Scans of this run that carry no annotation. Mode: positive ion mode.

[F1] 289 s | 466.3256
above 70% of base peak: m/z 327.2881; 466.3303
30-70%: m/z 423.2934
10-30%: m/z 109.0947; 142.0260; 319.2000; 339.1307; 339.1665; 359.6558; 410.1591; 424.3271; 448.3251; 450.3035; 464.3169

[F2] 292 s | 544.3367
above 70% of base peak: m/z 544.3397
30-70%: m/z 104.1065; 485.2660
10-30%: m/z 184.0754; 228.9427; 486.2595; 498.5038; 507.4921; 519.0139
below 10%: m/z 155.0103; 437.2598; 442.9956; 477.2307; 509.9973

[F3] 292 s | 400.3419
above 70% of base peak: m/z 400.3435
10-30%: m/z 85.0283
below 10%: m/z 109.0995; 123.1177; 151.0024; 184.0759; 257.2471; 299.1633; 311.1202; 320.8556; 338.1103; 341.2652; 342.2777; 388.2478

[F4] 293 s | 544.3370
above 70% of base peak: m/z 544.3400
30-70%: m/z 104.1064; 485.2649
10-30%: m/z 184.0693; 339.2895; 438.2585; 468.1097; 498.4997; 502.2800
below 10%: m/z 86.0948; 166.9543; 266.0450; 453.7369; 481.7200

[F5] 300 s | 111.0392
above 70% of base peak: m/z 87.0033
30-70%: m/z 88.0050; 88.0231; 96.0111
10-30%: m/z 82.9964; 97.0110; 97.0278; 99.0109; 100.0360; 106.0132; 106.0411; 107.0151; 108.0164
below 10%: m/z 102.8932

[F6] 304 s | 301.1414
above 70% of base peak: m/z 301.1372
10-30%: m/z 107.0749; 140.0020; 222.0039; 245.0875
below 10%: m/z 114.0558; 118.9390; 125.0316; 131.0850; 162.9720; 190.9575; 238.9354; 264.2727; 292.1239

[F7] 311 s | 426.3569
above 70% of base peak: m/z 426.3591
10-30%: m/z 85.0279; 144.0986
below 10%: m/z 154.8951; 239.0812; 262.0514; 277.1130; 360.9112; 371.1612; 390.8806; 401.0972; 405.2549; 411.2523; 412.2644

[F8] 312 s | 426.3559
above 70% of base peak: m/z 426.3606
30-70%: m/z 85.0290
10-30%: m/z 219.0298
below 10%: m/z 79.0272; 90.9764; 97.1032; 149.0238; 200.9970; 220.9749; 341.0906; 343.1939; 344.1982; 385.7150; 403.9704

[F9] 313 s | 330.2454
above 70% of base peak: m/z 330.2481
10-30%: m/z 101.0411; 226.2503; 253.0223; 284.2391; 314.0756
below 10%: m/z 95.0855; 116.0531; 136.9769; 167.0461; 170.9605; 210.9915; 303.9028; 313.2152

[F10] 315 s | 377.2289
above 70% of base peak: m/z 377.2319
30-70%: m/z 301.1383
10-30%: m/z 134.9258; 167.0401; 231.0645; 297.0719; 302.1444; 320.8704; 325.1407
below 10%: m/z 184.9441; 197.0239; 299.0602; 319.1434; 337.2046

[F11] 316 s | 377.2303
above 70% of base peak: m/z 377.2294
10-30%: m/z 206.0324; 249.1522; 259.0567; 280.0681; 301.1403; 306.1905; 309.8288; 335.1348; 375.3163
below 10%: m/z 228.0598; 301.2393; 334.9946; 335.1616

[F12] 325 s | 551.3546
above 70% of base peak: m/z 551.3539
30-70%: m/z 461.2628; 548.2967
10-30%: m/z 184.0710; 207.9976; 341.3079; 549.3039
below 10%: m/z 104.1116; 283.9627; 342.3061; 462.2625; 524.3725; 526.9908; 548.2265

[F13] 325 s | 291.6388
above 70% of base peak: m/z 81.0698; 113.0594; 146.0813; 196.9314; 232.9142; 267.2572
30-70%: m/z 118.9234; 154.9426; 184.0696; 213.9474; 228.9751; 251.9796; 257.0039; 258.0865

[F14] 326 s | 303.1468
above 70% of base peak: m/z 291.1691; 299.6732
30-70%: m/z 88.0382; 136.9294; 154.9404; 172.9496; 184.0751; 228.9766; 300.1705
10-30%: m/z 106.0505; 118.9186; 130.9991; 149.0123; 281.8177

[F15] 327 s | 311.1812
above 70% of base peak: m/z 181.9287; 291.1707
30-70%: m/z 85.1003; 104.1063; 166.9225; 167.0479; 178.9190; 213.9537; 227.9310; 254.0052; 267.2701; 270.9549; 274.0914; 275.1002

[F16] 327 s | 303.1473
above 70% of base peak: m/z 291.1707
30-70%: m/z 88.0374; 104.1073; 184.0732
10-30%: m/z 136.9326; 154.9449; 172.9525; 180.9568; 190.9649; 228.9783; 257.1340; 282.9029; 291.8203; 301.1362

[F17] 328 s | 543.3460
above 70% of base peak: m/z 487.2783; 543.3470
30-70%: m/z 104.1052
10-30%: m/z 86.0966; 184.0722; 341.3062; 477.2273; 488.2823; 495.2408; 506.3631; 524.3729
below 10%: m/z 124.9992; 434.9938; 534.2469

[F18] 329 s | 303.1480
above 70% of base peak: m/z 88.0381; 136.9307; 299.6749
30-70%: m/z 106.0464; 154.9407; 184.0687; 192.9557; 228.9779; 234.9928; 254.9965; 291.1688; 291.6828; 292.0381; 300.1404

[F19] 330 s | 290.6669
above 70% of base peak: m/z 197.0175; 219.1277
30-70%: m/z 93.0643; 109.1031; 125.0029; 162.9386; 179.0408; 184.0751; 204.9373; 231.9625; 233.0799; 245.9446; 270.1418; 289.1400

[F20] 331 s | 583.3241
above 70% of base peak: m/z 155.0087
30-70%: m/z 341.3062; 421.2675; 583.3276
10-30%: m/z 184.0704; 317.0620; 342.3074; 415.2544; 416.9118; 491.3857; 493.8016; 524.3598; 563.3069; 565.3162

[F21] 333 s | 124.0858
above 70% of base peak: m/z 124.0842
below 10%: m/z 84.9588; 90.9486; 116.9714

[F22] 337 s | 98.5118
above 70% of base peak: m/z 87.0038
30-70%: m/z 95.0070
10-30%: m/z 96.0090; 97.0102

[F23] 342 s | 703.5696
above 70% of base peak: m/z 184.0728
10-30%: m/z 703.5773
below 10%: m/z 86.0929; 95.0876; 124.9986; 185.0788; 205.0552; 302.9016; 345.9628; 499.2108; 564.5577; 645.3392; 655.2593; 664.7252

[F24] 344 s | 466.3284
above 70% of base peak: m/z 466.3307
30-70%: m/z 294.3151
10-30%: m/z 312.3215
below 10%: m/z 109.0980; 155.0139; 256.9792; 263.9390; 295.3181; 313.3312; 321.1357; 338.2784; 392.2905; 448.3306; 463.2985

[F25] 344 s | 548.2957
above 70% of base peak: m/z 548.2990
30-70%: m/z 184.0725; 461.2663; 487.2815; 546.3520
10-30%: m/z 104.1047; 115.9602; 120.9654; 185.0754; 207.9969; 341.3047; 367.3206; 382.2559; 443.2530

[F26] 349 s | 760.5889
above 70% of base peak: m/z 184.0722
10-30%: m/z 760.5820
below 10%: m/z 124.9998; 126.0004; 185.0758; 186.0787; 211.1496; 337.1922; 341.3276; 352.2927; 579.5435; 693.0165; 757.5418; 758.5740

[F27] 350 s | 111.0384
above 70% of base peak: m/z 87.0038
30-70%: m/z 96.0093; 99.0135
10-30%: m/z 78.0005; 86.9786; 88.0251; 97.0285; 105.0143; 106.0140; 111.0413
below 10%: m/z 79.0005; 88.9499; 97.0105; 109.0373

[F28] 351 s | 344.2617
above 70% of base peak: m/z 344.2607
10-30%: m/z 79.0196; 194.9454; 207.2205; 328.2313
below 10%: m/z 97.9899; 162.0120; 178.9438; 201.0273; 201.1283; 255.2016; 278.7689; 301.9168; 312.9718

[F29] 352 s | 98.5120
above 70% of base peak: m/z 87.0048; 96.0090
10-30%: m/z 82.9984
below 10%: m/z 86.9900

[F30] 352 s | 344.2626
above 70% of base peak: m/z 344.2587
30-70%: m/z 327.2306
10-30%: m/z 81.0687; 97.0996; 152.9445; 184.0719; 240.1994; 240.2708; 255.2133; 274.1598; 282.0888; 298.2520; 328.2483; 342.1414

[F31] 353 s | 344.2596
above 70% of base peak: m/z 344.2633
10-30%: m/z 173.0756; 240.2678; 245.1484; 290.0064; 298.2551; 299.2541; 315.8796
below 10%: m/z 160.9622; 163.9745; 209.0125; 300.8791; 327.2439; 330.0154

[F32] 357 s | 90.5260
above 70% of base peak: m/z 88.0231
10-30%: m/z 87.0022; 87.1195; 87.4994; 88.5187

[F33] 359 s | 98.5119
above 70% of base peak: m/z 87.0054
30-70%: m/z 92.9473; 94.9994
10-30%: m/z 96.0072

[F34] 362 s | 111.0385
above 70% of base peak: m/z 87.0037; 96.0086
below 10%: m/z 87.0346; 97.0080; 97.9888; 98.9659; 99.9436; 106.0166

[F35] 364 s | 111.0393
above 70% of base peak: m/z 87.0060; 96.0094
30-70%: m/z 88.0222; 99.0122
10-30%: m/z 77.9989; 97.0109; 105.0139; 111.0382
below 10%: m/z 86.8813; 86.9657; 108.0177

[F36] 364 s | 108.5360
above 70% of base peak: m/z 96.0091
10-30%: m/z 92.0573; 98.0213; 98.9591

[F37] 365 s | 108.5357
above 70% of base peak: m/z 95.0093
30-70%: m/z 86.0033; 87.0064
10-30%: m/z 98.0144
below 10%: m/z 80.9392

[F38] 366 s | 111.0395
above 70% of base peak: m/z 87.0041
30-70%: m/z 88.0026; 88.0197; 99.0132
10-30%: m/z 77.9997; 96.0096; 97.0074; 105.0157; 106.0142

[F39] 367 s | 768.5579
above 70% of base peak: m/z 627.5337; 768.5555
30-70%: m/z 184.0730; 628.5451
10-30%: m/z 166.0636; 195.0054; 203.1813; 341.3028; 342.3158; 425.2621; 537.1459; 627.4806; 629.5460; 656.1750

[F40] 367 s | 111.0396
above 70% of base peak: m/z 87.0033; 96.0073; 99.0123
30-70%: m/z 106.0156
10-30%: m/z 79.9989; 88.0062; 88.0234; 90.1170; 97.9996; 99.9508; 106.9799; 108.0179
below 10%: m/z 87.1030

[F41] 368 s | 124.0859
above 70% of base peak: m/z 124.0857
10-30%: m/z 82.0226; 99.9454; 100.8984
below 10%: m/z 89.0213; 122.0405

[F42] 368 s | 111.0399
above 70% of base peak: m/z 87.0039; 99.0136
30-70%: m/z 96.0089; 97.0094; 97.0282
10-30%: m/z 94.1105

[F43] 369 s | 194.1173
above 70% of base peak: m/z 194.1184
10-30%: m/z 169.1054; 170.9569; 177.0076
below 10%: m/z 111.1168; 113.9542; 116.9725; 131.9497; 135.0411; 150.9704; 153.1135; 153.9566; 183.1038; 188.9717

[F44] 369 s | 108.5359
above 70% of base peak: m/z 78.0003; 86.0078
30-70%: m/z 96.0102; 96.0763; 98.0064
10-30%: m/z 94.9814

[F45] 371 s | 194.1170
above 70% of base peak: m/z 194.1146
30-70%: m/z 135.0450
below 10%: m/z 74.9296; 150.9674; 152.9474; 164.0035; 165.0551; 168.9586; 170.9694; 172.9751; 183.0629; 188.9180

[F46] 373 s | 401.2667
above 70% of base peak: m/z 401.2681
30-70%: m/z 399.3083
10-30%: m/z 87.0876; 118.9219; 134.0588; 143.0837; 173.1333; 188.9230; 228.1380; 304.1151; 339.2202; 353.0963; 371.2534; 373.1954

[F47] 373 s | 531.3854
above 70% of base peak: m/z 531.3894
10-30%: m/z 223.0149; 330.9112; 337.2020; 338.2032; 343.1901; 385.2285; 400.2601; 428.3358; 494.2197; 506.7576; 524.1469; 528.2130; 529.1395

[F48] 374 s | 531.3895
above 70% of base peak: m/z 531.3886
below 10%: m/z 141.9733; 242.0382; 319.2184; 337.2066; 356.2895; 387.0870; 417.2033; 430.2165; 450.7412; 469.9056; 474.5682; 476.1082; 518.9924

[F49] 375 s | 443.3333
above 70% of base peak: m/z 443.3334
below 10%: m/z 189.0008; 234.1015; 254.9913; 325.8972; 339.1914; 359.1571; 375.6745; 377.2675; 379.2855; 389.7230; 426.0844; 440.3944; 441.2955

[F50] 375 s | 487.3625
above 70% of base peak: m/z 487.3580
10-30%: m/z 337.2058
below 10%: m/z 94.9008; 136.0505; 188.0828; 219.0529; 221.0087; 225.0921; 313.2757; 375.2049; 378.7668; 398.9540; 457.2372; 478.2147

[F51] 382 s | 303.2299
above 70% of base peak: m/z 121.1050; 234.0182; 261.0578; 301.1414; 301.2166; 301.2867
30-70%: m/z 113.0616; 135.1165; 147.1146; 149.1322; 163.1074; 243.2165; 267.2134; 289.1097

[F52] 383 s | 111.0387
above 70% of base peak: m/z 87.0050; 96.0096
30-70%: m/z 97.0092; 99.0128
10-30%: m/z 79.0165; 82.9955; 88.0248; 95.9837; 105.0157; 106.0173; 108.0164
below 10%: m/z 98.9609; 107.0102; 109.0174

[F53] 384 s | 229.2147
above 70% of base peak: m/z 229.2137
10-30%: m/z 85.1022; 95.0880; 103.0707; 159.0049; 191.1678; 207.0455; 209.9518; 218.1165
below 10%: m/z 102.9697; 109.0999; 131.0001; 187.0067; 188.9671

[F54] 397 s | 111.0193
above 70% of base peak: m/z 96.0097
30-70%: m/z 88.0036; 99.0107
10-30%: m/z 77.9975; 87.0043; 97.0102; 98.9917; 106.0164; 108.0163; 109.0210

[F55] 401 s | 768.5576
above 70% of base peak: m/z 627.5338
30-70%: m/z 184.0705; 628.5355; 768.5536
10-30%: m/z 310.3120; 341.3077; 629.5400; 765.5428
below 10%: m/z 146.9815; 155.0059; 161.1295; 342.3017; 505.8094; 577.5146

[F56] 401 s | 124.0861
above 70% of base peak: m/z 124.0867
30-70%: m/z 97.0255

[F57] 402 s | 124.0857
above 70% of base peak: m/z 124.0863
below 10%: m/z 99.9468; 100.0259

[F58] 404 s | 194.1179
above 70% of base peak: m/z 194.1152
30-70%: m/z 135.0450
below 10%: m/z 97.9950; 137.0498; 159.0122; 177.1499; 184.0436; 184.1205; 188.9630

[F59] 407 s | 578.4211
above 70% of base peak: m/z 184.0709; 578.4183
10-30%: m/z 104.1038; 395.3406; 576.3201
below 10%: m/z 151.1128; 183.9778; 184.0475; 185.0762; 251.9709; 396.3597; 410.7651; 539.1805; 543.2878

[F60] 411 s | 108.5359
above 70% of base peak: m/z 87.0052; 96.0084
30-70%: m/z 86.0094; 97.0205; 98.0131; 99.0083; 105.0144
10-30%: m/z 76.9990; 86.0280

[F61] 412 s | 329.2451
above 70% of base peak: m/z 329.2485
10-30%: m/z 147.1143; 163.1493
below 10%: m/z 93.0649; 110.1066; 152.9438; 167.1006; 169.1011; 220.1539; 233.1531; 256.8860; 293.2240; 311.2412; 313.2722

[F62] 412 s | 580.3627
above 70% of base peak: m/z 395.3502
30-70%: m/z 184.0730; 578.4127; 580.3629
10-30%: m/z 106.0509; 155.0075; 173.0211; 367.1880; 396.3577; 421.7799; 562.3531; 577.5174
below 10%: m/z 241.0089; 475.2921

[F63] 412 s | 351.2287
above 70% of base peak: m/z 351.2289
10-30%: m/z 184.0735
below 10%: m/z 138.0514; 150.0540; 156.0662; 183.0279; 221.9142; 248.0852; 251.0947; 264.2844; 296.7018; 322.0359; 331.2150; 335.2901

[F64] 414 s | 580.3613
above 70% of base peak: m/z 395.3484
30-70%: m/z 184.0704; 578.4190; 580.3655
10-30%: m/z 106.0492; 367.1874; 371.2267; 396.3553; 408.3413; 409.3481; 475.3184; 562.3469; 563.3649; 578.5303

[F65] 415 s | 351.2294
above 70% of base peak: m/z 351.2320
below 10%: m/z 85.1000; 103.0547; 132.9894; 179.0327; 184.0719; 193.1148; 210.9665; 309.2699; 313.1997; 316.0987; 320.8337; 349.1534; 349.2489

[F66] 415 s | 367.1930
above 70% of base peak: m/z 367.1933
10-30%: m/z 329.2465
below 10%: m/z 131.0151; 131.0829; 187.1107; 205.0460; 210.0535; 317.2037; 319.2494; 327.3439; 327.9835; 331.2591; 331.8225; 365.1276

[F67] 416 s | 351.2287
above 70% of base peak: m/z 351.2304
10-30%: m/z 77.0083; 154.9896
below 10%: m/z 137.1396; 140.0738; 147.0303; 184.0728; 193.0034; 217.0897; 217.1942; 226.0508; 237.1460; 248.8068; 257.1077

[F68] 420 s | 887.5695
above 70% of base peak: m/z 627.5339
30-70%: m/z 628.5341
10-30%: m/z 341.3041; 625.5242; 629.5455
below 10%: m/z 203.1802; 267.2667; 283.0148; 623.4792; 624.5225; 626.5300; 630.5490; 885.5397; 887.5563

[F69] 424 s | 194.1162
above 70% of base peak: m/z 194.1187
10-30%: m/z 118.0366; 135.0425; 136.0499; 137.0551; 175.1281; 190.0426
below 10%: m/z 113.0779; 168.0016

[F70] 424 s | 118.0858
above 70% of base peak: m/z 118.0862
10-30%: m/z 114.2714

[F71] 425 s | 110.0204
above 70% of base peak: m/z 87.0037; 96.0094
30-70%: m/z 98.0208; 99.0123; 106.0131
10-30%: m/z 78.0008; 79.0164; 88.0233; 98.9961; 99.9469; 107.0157; 108.0190
below 10%: m/z 88.0058

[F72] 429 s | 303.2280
above 70% of base peak: m/z 303.2263
10-30%: m/z 105.0825; 133.1019
below 10%: m/z 113.0581; 137.1282; 147.1153; 157.0711; 163.1477; 175.1460; 199.9729; 219.1340; 261.1996; 261.8805; 301.2043

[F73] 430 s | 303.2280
above 70% of base peak: m/z 303.2307
10-30%: m/z 93.0723; 175.1145; 213.1073; 293.0837; 301.1965
below 10%: m/z 88.0393; 111.1095; 184.0520; 201.1553; 245.2263; 263.1778; 284.2369; 301.1309

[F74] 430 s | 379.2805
above 70% of base peak: m/z 379.2820
10-30%: m/z 183.9981; 318.0695; 322.1502; 338.2282; 361.2244
below 10%: m/z 107.0245; 184.0708; 238.1304; 265.0726; 318.1753; 337.2129; 340.1934; 357.8626

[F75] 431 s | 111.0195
above 70% of base peak: m/z 87.0051; 96.0089
30-70%: m/z 97.0073; 99.0112
10-30%: m/z 78.9998; 89.0011; 93.0673; 98.0185; 106.0135; 109.0156
below 10%: m/z 97.0266

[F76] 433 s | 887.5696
above 70% of base peak: m/z 627.5356
30-70%: m/z 341.3009; 628.5358
10-30%: m/z 625.5148; 629.5495; 630.5529
below 10%: m/z 175.1492; 184.0736; 203.1724; 342.3076; 623.5105; 885.5266; 885.5750; 887.5677

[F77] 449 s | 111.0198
above 70% of base peak: m/z 87.0028; 97.0120; 99.0149
30-70%: m/z 79.0166; 96.0080; 98.0073; 100.0125; 100.0305; 102.0326; 107.0229; 109.0192
10-30%: m/z 106.0164; 108.0392

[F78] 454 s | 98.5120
above 70% of base peak: m/z 87.0023; 96.0085
10-30%: m/z 88.0233

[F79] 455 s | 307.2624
above 70% of base peak: m/z 307.2652
10-30%: m/z 81.0710; 95.0836; 123.1164; 151.1426; 193.0693
below 10%: m/z 98.0573; 165.1659; 176.1113; 177.0086; 181.1239; 191.1375; 210.1561; 305.1512

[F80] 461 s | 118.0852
above 70% of base peak: m/z 118.0854
10-30%: m/z 112.9735
below 10%: m/z 76.9283; 99.9479

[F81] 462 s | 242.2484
above 70% of base peak: m/z 242.2488
10-30%: m/z 158.9885; 164.9686
below 10%: m/z 180.9793; 198.9910; 224.2348

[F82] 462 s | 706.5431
above 70% of base peak: m/z 184.0725
10-30%: m/z 703.5771; 706.5345
below 10%: m/z 124.9980; 185.0746; 186.0800; 339.2859; 704.5729

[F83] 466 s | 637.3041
above 70% of base peak: m/z 637.3059
30-70%: m/z 337.0217; 581.2422
10-30%: m/z 393.0849; 525.1785; 582.2458
below 10%: m/z 128.0593; 284.1136; 300.1104; 314.2203; 331.2155; 338.0325; 495.0996; 526.1753

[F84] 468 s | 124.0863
above 70% of base peak: m/z 124.0864
below 10%: m/z 79.0541

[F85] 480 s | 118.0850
above 70% of base peak: m/z 118.0850
below 10%: m/z 94.9450

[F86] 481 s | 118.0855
above 70% of base peak: m/z 118.0839
below 10%: m/z 94.9395

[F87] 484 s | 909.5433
above 70% of base peak: m/z 283.0172
30-70%: m/z 909.5512
10-30%: m/z 286.9847; 627.5415; 628.5434; 650.5114
below 10%: m/z 184.0626; 414.2282; 629.5408; 630.5552; 649.5195; 653.5426; 905.5024; 907.5328

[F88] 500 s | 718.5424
above 70% of base peak: m/z 184.0732
30-70%: m/z 577.5200
10-30%: m/z 313.2739; 578.5213; 716.5450; 718.5349
below 10%: m/z 81.0638; 162.0740; 204.0860; 269.2726; 518.1669; 575.4918; 579.5268; 679.4611

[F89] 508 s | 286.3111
above 70% of base peak: m/z 286.3109
10-30%: m/z 85.1042; 113.0604; 163.9108; 210.8850; 284.2041
below 10%: m/z 235.8921; 268.1272

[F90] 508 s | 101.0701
above 70% of base peak: m/z 101.0694
10-30%: m/z 78.9432; 97.0294; 98.0105
below 10%: m/z 84.0800; 88.0227; 89.0002

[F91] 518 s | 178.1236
above 70% of base peak: m/z 178.1211
10-30%: m/z 101.0021; 119.0466
below 10%: m/z 101.0919; 162.0410

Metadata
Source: Mus musculus
Instrument: maXis
Title: CalTech murine model autism study
Repository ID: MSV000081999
